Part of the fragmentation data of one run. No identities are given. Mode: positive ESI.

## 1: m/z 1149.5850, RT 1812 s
371.218 1
628.233 1
645.559 1
1011.770 1
1145.701 2
1146.706 2
1147.709 1
1148.079 1
1149.587 100

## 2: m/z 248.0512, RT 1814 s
113.014 18
116.132 4
130.035 100
131.060 23
245.216 18

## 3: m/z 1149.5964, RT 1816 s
130.154 2
282.163 1
338.232 2
359.023 2
483.311 2
520.186 1
685.425 1
689.466 1
708.429 1
836.682 1
884.646 2
1022.675 1
1061.661 1
1149.592 100

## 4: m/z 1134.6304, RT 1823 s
343.221 26
344.225 25
345.228 13
371.216 17
372.219 20
514.312 13
515.311 17
543.332 13
714.435 14
715.436 20
1130.667 81
1131.671 100
1132.667 31
1134.621 15

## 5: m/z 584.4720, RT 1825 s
133.102 8
285.281 28
329.310 15
330.300 6
337.226 4
371.226 39
372.230 9
435.363 5
449.899 4
480.394 8
567.440 100
568.447 43
569.444 6
584.479 55

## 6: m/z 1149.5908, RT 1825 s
1148.385 1
1148.807 1
1149.008 1
1149.591 100

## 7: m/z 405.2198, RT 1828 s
95.072 10
96.078 11
110.997 22
164.134 10
251.046 100
252.039 20
259.170 13
263.231 32
272.237 12
281.233 19
299.257 41
300.255 11
349.266 12
372.154 10

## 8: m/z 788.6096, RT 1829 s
115.107 6
133.081 7
291.215 14
331.245 8
333.252 6
364.814 7
384.958 7
419.258 7
483.335 7
522.411 6
603.529 100
603.720 10
771.580 15
772.555 15

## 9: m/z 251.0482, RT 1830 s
95.047 75
249.101 100

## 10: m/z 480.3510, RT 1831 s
91.051 22
95.080 29
97.063 72
105.068 100
107.085 75
117.066 30
119.083 32
125.064 30
131.081 34
143.083 20
283.171 17
293.231 19
339.230 65
445.307 26

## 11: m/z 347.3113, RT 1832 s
99.136 21
106.059 80
107.080 100
118.065 44
120.933 17
137.084 50
268.926 33
271.264 32
286.984 65
287.931 29
327.382 41
345.300 76

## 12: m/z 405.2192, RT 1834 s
95.048 21
96.046 18
105.062 13
111.004 24
129.011 17
152.092 20
251.044 100
252.038 17
263.234 15
271.023 19
281.245 30
299.247 39
300.260 17
403.357 16

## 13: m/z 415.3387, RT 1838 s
93.062 3
105.063 5
277.213 14
295.224 13
302.099 11
365.302 15
366.330 4
413.108 3
413.321 100
415.334 11

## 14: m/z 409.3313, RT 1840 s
107.069 5
133.083 14
285.271 9
347.306 3
391.338 100
392.341 24
393.339 3

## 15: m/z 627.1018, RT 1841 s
117.085 100
133.086 67
265.163 44
283.257 49
313.306 65
353.232 41
407.287 63
411.364 45
415.258 80
416.253 44
447.384 39
465.349 46
611.463 60
624.584 56

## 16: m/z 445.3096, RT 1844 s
91.046 15
105.069 37
106.075 20
111.041 13
117.067 22
130.070 16
271.241 13
307.224 23
363.210 16
397.382 15
411.252 15
428.286 21
443.339 22
445.315 100

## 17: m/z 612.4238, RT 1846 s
95.084 14
101.055 38
133.086 31
283.257 58
299.053 14
313.302 21
355.069 73
356.072 28
357.059 23
357.335 19
397.238 16
415.242 28
597.458 16
610.572 100

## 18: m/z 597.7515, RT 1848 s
117.083 38
131.075 30
133.085 100
265.161 35
269.288 26
282.182 28
309.183 58
313.312 81
341.764 26
357.340 59
371.217 30
397.243 45
415.251 29
445.301 40

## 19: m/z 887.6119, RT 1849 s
105.069 48
133.086 43
265.165 63
277.218 43
283.262 100
284.253 38
302.089 54
456.430 43
474.312 51
485.298 98
486.314 40
635.390 39
767.453 46
881.551 40

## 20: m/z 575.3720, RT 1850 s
101.069 9
117.077 3
119.081 4
255.234 3
262.202 2
280.246 3
281.247 3
283.259 5
309.198 4
349.264 3
366.277 3
448.242 2
573.347 6
575.369 100

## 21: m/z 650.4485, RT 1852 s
107.089 23
113.056 26
115.075 22
130.036 34
133.082 27
265.158 39
283.263 25
285.708 19
307.261 23
309.272 100
318.693 22
397.229 23
550.470 18
648.483 32

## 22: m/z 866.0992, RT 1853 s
100.043 79
291.730 84
300.249 71
310.278 69
320.257 100
366.267 95
377.228 98
385.237 81
397.237 79
474.861 72
491.423 74
523.287 69
562.395 83
835.651 78

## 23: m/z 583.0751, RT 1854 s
133.085 100
282.271 68
283.169 39
283.258 41
290.165 29
309.188 65
313.310 88
353.213 99
358.335 29
371.228 56
377.209 29
397.242 28
547.343 40
581.411 44

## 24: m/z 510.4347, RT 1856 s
301.273 8
508.577 100

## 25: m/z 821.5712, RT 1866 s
133.086 29
287.169 32
313.304 100
343.759 39
357.335 44
371.218 39
377.204 36
408.301 40
458.270 33
485.317 31
785.476 31
813.543 32
814.550 31
821.583 40

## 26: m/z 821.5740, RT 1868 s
133.085 83
309.183 39
313.315 100
317.689 35
318.195 36
357.334 57
358.340 43
361.716 34
363.775 44
385.798 60
813.037 40
813.562 69
814.055 54
815.059 38

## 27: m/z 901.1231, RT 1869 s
133.075 80
295.684 100
371.221 60
463.400 84
488.335 78
506.290 91
561.357 60
620.386 65
684.386 87
741.830 60
760.515 51
873.111 67
878.472 56
882.538 51

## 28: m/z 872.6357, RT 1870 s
115.112 51
151.101 59
277.711 63
298.291 51
309.270 100
310.268 59
329.182 65
440.318 49
457.322 64
483.370 56
483.867 51
606.436 63
617.331 56
872.633 55

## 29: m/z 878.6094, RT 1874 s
99.033 79
113.057 84
133.123 96
253.138 84
328.234 81
336.746 84
376.796 86
384.360 98
418.138 98
480.802 93
507.424 91
651.519 100
683.398 96
747.434 95

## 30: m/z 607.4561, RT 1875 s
115.072 24
117.090 100
283.265 19
291.214 90
292.221 23
309.262 61
349.250 75
350.263 22
367.261 21
407.309 29
465.337 59
483.354 20
523.382 24
591.428 23

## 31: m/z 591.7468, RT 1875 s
95.080 35
101.055 56
109.101 58
133.091 62
265.154 35
307.310 33
308.295 100
309.192 89
325.329 33
339.317 50
397.241 39
503.280 38
554.372 33
589.526 38

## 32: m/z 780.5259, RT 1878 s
117.093 11
271.221 14
276.157 11
283.264 12
309.275 100
314.727 9
333.201 11
334.200 10
336.754 13
413.284 14
441.308 11
529.374 11
767.538 28
780.521 43

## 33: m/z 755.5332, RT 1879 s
133.087 25
265.162 13
309.191 8
313.309 21
341.767 14
357.337 13
363.794 8
634.898 10
635.393 11
747.010 37
747.515 29
748.016 18
748.520 8
755.527 100

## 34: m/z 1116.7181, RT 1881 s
101.051 2
333.723 1
339.242 1
410.293 1
1044.657 2
1077.729 2
1078.735 4
1079.733 3
1095.734 2
1096.708 4
1097.738 2
1098.722 2
1114.709 2
1116.709 100

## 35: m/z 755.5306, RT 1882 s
117.088 9
133.086 21
265.162 7
295.688 8
313.310 15
319.771 6
341.773 12
357.332 14
363.786 7
634.895 7
747.013 26
747.516 30
748.012 10
755.526 100

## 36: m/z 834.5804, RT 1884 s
111.113 55
133.082 100
134.079 19
261.159 17
265.160 20
295.679 16
339.321 29
354.773 31
366.877 18
377.296 27
383.357 32
398.810 27
826.553 29
834.576 40

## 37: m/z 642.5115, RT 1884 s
101.063 2
117.099 3
301.269 10
306.277 2
415.253 2
495.393 2
575.392 2
623.523 3
625.486 2
626.468 2
627.456 3
639.396 2
640.566 3
642.510 100

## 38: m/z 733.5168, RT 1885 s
133.085 33
265.161 18
313.307 26
314.307 16
317.701 16
341.779 18
353.211 16
357.334 36
363.799 17
364.293 20
725.007 30
725.512 35
726.015 16
733.512 100

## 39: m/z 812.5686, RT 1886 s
95.083 48
97.097 42
109.093 48
117.083 36
133.096 34
273.177 65
273.701 31
295.680 33
331.168 36
339.319 40
622.494 33
804.534 75
805.100 48
812.570 100

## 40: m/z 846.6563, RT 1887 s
46.961 64
272.198 58
291.235 63
308.153 72
329.243 66
347.269 67
348.266 78
366.421 55
405.763 51
436.960 63
531.435 57
540.418 67
543.311 57
830.664 100

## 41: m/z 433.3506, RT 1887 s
95.085 25
107.091 33
119.087 23
131.112 33
141.126 29
277.202 100
283.268 27
287.226 30
287.302 24
295.228 56
365.305 83
379.338 41
415.257 26
433.352 43

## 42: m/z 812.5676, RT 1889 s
109.095 24
117.085 37
133.097 17
295.691 26
339.315 59
353.207 18
354.783 18
383.343 14
485.300 22
594.491 16
804.068 26
804.547 73
805.055 25
812.562 100

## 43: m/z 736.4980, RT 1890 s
133.087 22
265.168 10
274.180 9
295.693 9
309.187 9
313.304 19
357.332 21
385.798 9
724.997 21
725.507 25
733.511 47
734.012 100
734.513 31
736.509 23

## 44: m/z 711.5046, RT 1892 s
117.089 15
133.085 29
309.190 13
313.305 33
341.773 16
357.334 28
363.782 15
397.240 11
590.855 14
591.359 12
702.991 56
703.486 53
703.985 20
711.506 100

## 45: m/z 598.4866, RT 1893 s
117.090 3
133.083 1
265.161 1
301.271 9
302.278 1
345.296 3
371.216 1
411.356 11
412.361 4
451.357 3
491.385 2
582.446 1
584.477 1
598.485 100

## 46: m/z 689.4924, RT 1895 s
117.092 29
133.087 40
283.260 41
309.192 29
311.280 26
313.309 100
353.220 30
357.329 91
363.797 33
397.243 32
680.966 59
681.478 41
687.531 31
689.493 87

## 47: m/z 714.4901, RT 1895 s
117.088 17
133.085 46
295.689 12
309.187 14
313.307 33
314.307 9
342.277 14
357.336 21
702.986 18
703.491 41
703.992 18
711.502 37
712.000 100
712.501 54

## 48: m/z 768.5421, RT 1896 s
95.080 8
111.120 8
117.086 11
133.081 10
296.194 10
339.323 15
376.794 9
377.296 8
383.349 14
760.020 22
760.526 18
761.023 12
766.534 8
768.534 100

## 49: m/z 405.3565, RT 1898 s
109.089 65
111.036 49
129.013 97
263.237 100
281.250 51
289.195 57
299.270 91
313.203 46
327.186 65
351.268 68
367.306 49
369.252 60
389.317 86
403.307 78

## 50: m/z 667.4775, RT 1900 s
133.083 66
265.164 30
283.257 96
295.688 37
309.195 36
311.287 100
313.308 96
353.216 39
357.335 60
363.789 34
658.956 60
659.458 51
659.963 29
667.473 67

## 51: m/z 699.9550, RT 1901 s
133.082 40
284.140 32
291.216 25
309.274 100
310.280 32
313.308 26
349.258 26
503.304 35
680.491 32
682.448 29
683.521 34
691.436 28
697.529 30
699.951 57

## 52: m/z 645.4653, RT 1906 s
117.087 25
133.084 90
265.162 47
309.189 50
313.307 100
341.771 28
353.211 58
357.331 74
363.780 28
397.244 32
441.265 25
636.948 60
637.459 33
645.466 49

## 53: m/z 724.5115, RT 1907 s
111.112 8
117.090 10
133.084 37
265.163 9
339.323 18
354.784 9
376.794 9
383.350 11
590.864 9
591.367 7
715.996 40
716.497 37
716.999 14
724.506 100

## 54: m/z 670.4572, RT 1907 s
117.088 15
133.084 50
283.259 36
311.291 36
313.307 31
353.214 16
357.334 20
547.336 16
658.962 13
659.465 27
659.961 12
667.475 12
667.976 25
668.614 100

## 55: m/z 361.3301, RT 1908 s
91.045 46
111.081 48
120.082 36
160.040 47
275.058 39
313.273 47
315.311 53
318.128 100
319.121 66
334.148 38
343.173 29
344.246 29
347.316 91
359.283 33

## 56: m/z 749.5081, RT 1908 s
109.099 12
117.090 12
133.084 43
339.320 16
340.320 14
353.215 11
383.346 20
738.009 22
738.509 42
739.003 18
746.529 55
746.750 12
747.023 100
747.525 66

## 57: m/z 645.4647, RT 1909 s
117.088 39
133.084 100
265.163 30
309.189 22
313.307 72
341.774 27
353.216 23
357.333 47
397.241 21
441.263 19
524.825 25
636.948 40
637.448 36
645.462 36

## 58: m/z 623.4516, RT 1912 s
117.089 24
133.084 100
265.162 38
309.186 24
313.307 85
341.773 21
353.214 34
357.334 55
397.243 22
494.297 21
502.804 25
503.307 23
614.947 22
615.432 27

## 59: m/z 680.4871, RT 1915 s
111.115 39
133.084 84
297.270 34
339.327 48
340.324 28
353.214 35
354.787 35
376.797 31
383.351 65
397.239 31
547.326 30
671.974 69
672.470 33
680.481 100

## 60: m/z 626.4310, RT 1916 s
117.088 20
133.085 100
265.161 24
283.166 12
309.190 13
313.310 54
314.309 26
353.219 14
357.332 31
358.336 15
377.211 12
397.242 16
503.304 15
615.437 19

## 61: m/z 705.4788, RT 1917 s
117.089 21
133.087 49
339.330 46
383.346 22
397.241 23
568.853 24
693.982 21
694.483 65
694.987 33
696.451 21
702.492 41
702.993 100
703.496 59
705.486 38

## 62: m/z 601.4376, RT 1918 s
117.091 34
133.085 100
265.164 28
283.172 17
309.187 42
313.308 70
314.313 18
353.215 34
357.333 50
397.239 32
441.268 21
472.280 21
547.326 16
591.367 16

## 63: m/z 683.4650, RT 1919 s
109.100 24
111.114 32
117.088 25
133.084 95
295.686 25
309.193 26
339.321 44
383.346 32
671.969 25
672.474 65
680.469 31
680.984 100
681.482 38
683.461 50

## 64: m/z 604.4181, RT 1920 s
89.054 15
117.088 22
133.085 100
134.089 12
265.167 19
309.188 22
313.309 48
314.310 13
327.204 12
353.217 28
357.336 35
358.336 17
397.237 23
441.267 13

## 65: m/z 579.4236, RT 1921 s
117.086 42
133.086 100
265.174 29
309.189 65
313.307 70
314.309 41
327.196 52
353.214 52
357.336 73
358.341 25
397.238 36
441.260 32
485.291 30
547.329 38

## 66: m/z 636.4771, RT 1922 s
117.090 62
283.261 75
284.267 22
291.212 46
311.294 100
349.263 58
350.254 15
367.270 19
407.299 59
408.305 31
465.338 30
523.377 15
540.402 15
634.445 15

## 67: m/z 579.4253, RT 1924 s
117.090 22
133.085 100
265.169 23
283.172 15
309.192 47
313.308 66
314.310 24
327.198 13
353.211 28
357.336 48
358.336 12
397.241 20
441.267 17
459.281 16

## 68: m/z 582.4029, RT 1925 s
117.090 31
133.086 100
177.108 15
283.177 15
309.192 22
313.309 48
314.315 22
353.213 36
357.337 43
358.335 21
371.226 21
397.244 20
421.232 15
547.329 14

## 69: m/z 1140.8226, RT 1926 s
112.139 1
117.087 2
133.087 6
177.136 1
265.172 1
326.242 1
352.252 1
381.927 1
399.241 1
481.242 1
579.432 1
672.734 1
1123.746 1
1140.813 100

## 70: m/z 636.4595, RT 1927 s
109.097 28
111.113 41
117.089 56
133.086 100
265.159 42
283.261 33
309.192 36
339.325 65
353.215 32
383.345 56
397.238 35
502.805 28
627.942 45
636.453 47

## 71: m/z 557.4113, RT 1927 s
117.091 25
133.085 100
265.162 24
309.193 45
313.305 57
353.212 33
357.332 50
397.253 17
428.258 25
459.276 20
503.312 16
547.329 24
554.540 20
555.547 23

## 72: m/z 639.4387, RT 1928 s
95.081 35
97.098 48
111.113 43
117.092 43
133.085 100
283.259 64
295.304 32
309.189 59
311.292 56
339.324 86
353.215 46
383.351 57
628.447 39
635.371 36

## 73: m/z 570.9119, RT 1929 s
97.097 15
119.081 18
127.148 13
130.082 16
133.080 30
271.270 14
301.273 29
327.217 16
365.295 13
371.223 100
499.328 13
553.439 18
568.460 22
569.396 25

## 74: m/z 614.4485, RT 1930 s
95.083 39
109.098 43
111.112 47
133.083 100
265.158 36
309.189 66
339.328 64
353.209 51
383.343 51
397.235 46
415.260 41
441.268 46
547.329 36
595.466 30

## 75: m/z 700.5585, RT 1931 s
133.088 2
281.193 1
283.263 2
301.268 5
302.267 1
309.275 2
311.280 2
345.308 1
433.345 2
503.319 1
535.425 1
683.513 2
698.521 1
700.553 100

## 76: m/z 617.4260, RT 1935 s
109.100 48
111.113 48
133.083 100
265.170 31
295.292 35
309.186 47
339.329 55
340.332 50
371.230 38
383.354 46
384.358 27
397.236 27
415.256 42
591.356 26

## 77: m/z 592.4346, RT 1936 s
95.082 31
97.097 52
109.099 41
111.119 29
133.085 100
265.169 30
309.192 62
327.199 29
339.324 65
353.216 52
383.352 37
397.238 30
450.266 33
547.329 30

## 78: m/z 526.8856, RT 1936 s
107.099 13
111.115 14
283.168 13
315.297 61
316.289 18
327.197 88
328.195 25
374.325 16
507.416 20
508.427 23
523.601 29
524.341 27
524.594 100
525.377 22

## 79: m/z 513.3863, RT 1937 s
133.085 100
134.089 31
283.179 27
309.184 84
311.205 27
313.306 41
327.201 53
353.207 20
437.243 21
459.272 32
471.095 46
473.110 28
474.105 23
503.300 72

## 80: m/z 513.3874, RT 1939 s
133.084 100
265.158 30
283.169 49
309.193 52
313.306 78
314.313 30
327.195 54
353.208 41
357.338 32
415.241 30
459.273 40
471.109 58
473.100 54
503.311 60

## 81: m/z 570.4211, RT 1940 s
95.081 52
109.099 21
111.110 50
133.084 100
265.171 33
283.171 31
309.195 42
329.303 37
339.324 37
353.209 56
371.222 47
383.346 24
397.252 23
547.335 35

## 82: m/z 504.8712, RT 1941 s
265.178 45
267.190 29
284.227 45
297.278 35
333.264 36
339.215 29
353.215 38
359.197 38
392.329 40
423.322 45
459.291 42
464.110 30
484.480 35
502.376 100

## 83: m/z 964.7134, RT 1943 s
97.098 3
111.111 3
117.092 4
133.084 22
313.312 3
314.327 3
398.354 3
811.165 3
821.480 3
947.694 15
948.682 17
949.692 9
960.564 3
964.710 100

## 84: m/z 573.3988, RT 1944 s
95.084 53
111.111 89
133.086 100
277.277 41
283.173 52
309.188 93
327.203 59
339.321 64
353.230 37
383.342 35
397.235 35
425.329 60
459.282 34
547.330 48

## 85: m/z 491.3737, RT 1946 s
117.084 42
133.081 100
313.315 56
327.189 27
353.212 32
357.342 28
391.336 36
414.360 25
419.396 29
441.282 28
457.313 25
459.262 65
489.343 31
491.375 30

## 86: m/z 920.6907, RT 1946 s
105.032 28
117.113 25
133.083 45
266.177 26
278.048 49
307.248 34
320.741 28
335.199 25
385.322 24
398.315 24
501.365 25
593.529 25
666.397 23
905.674 100

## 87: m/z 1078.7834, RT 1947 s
95.084 2
109.108 2
111.120 1
117.091 3
118.114 1
133.085 4
134.090 1
291.902 1
304.315 1
339.330 1
988.611 1
1061.752 2
1062.766 1
1078.777 100

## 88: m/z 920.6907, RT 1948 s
113.082 11
131.060 10
133.076 14
177.107 13
269.297 10
313.309 16
375.220 12
385.282 10
485.316 19
544.323 12
685.543 10
904.678 24
905.654 100
906.649 15

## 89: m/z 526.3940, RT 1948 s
95.079 12
97.096 16
111.117 15
133.086 19
285.277 29
309.184 11
327.196 51
329.291 13
353.216 10
431.385 12
459.276 19
523.596 100
524.592 43
526.401 16

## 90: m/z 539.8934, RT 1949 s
284.323 5
285.329 3
327.196 7
536.612 15
537.612 100

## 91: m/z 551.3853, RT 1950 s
95.080 18
133.081 14
296.329 17
297.276 21
298.342 100
299.349 24
309.190 15
311.287 39
327.185 12
371.230 18
415.260 13
547.322 14
548.610 57
549.612 31

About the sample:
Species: Bacillus velezensis
MS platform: micrOTOF-Q II
Preparation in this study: Cultures in A1 liquid medium extracted with ethyl acetate; reverse phase C18 LC-MS on micrOTOF-Q II, electrospray positive mode.
Study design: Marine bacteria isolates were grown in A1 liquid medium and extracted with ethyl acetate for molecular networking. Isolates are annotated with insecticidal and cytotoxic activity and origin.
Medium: A1 liquid medium
Material: bacterial culture extract
Method: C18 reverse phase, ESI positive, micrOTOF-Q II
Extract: ethyl acetate
Insecticidal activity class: C
Data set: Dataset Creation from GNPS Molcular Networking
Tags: Marine, Bacteria
Accession: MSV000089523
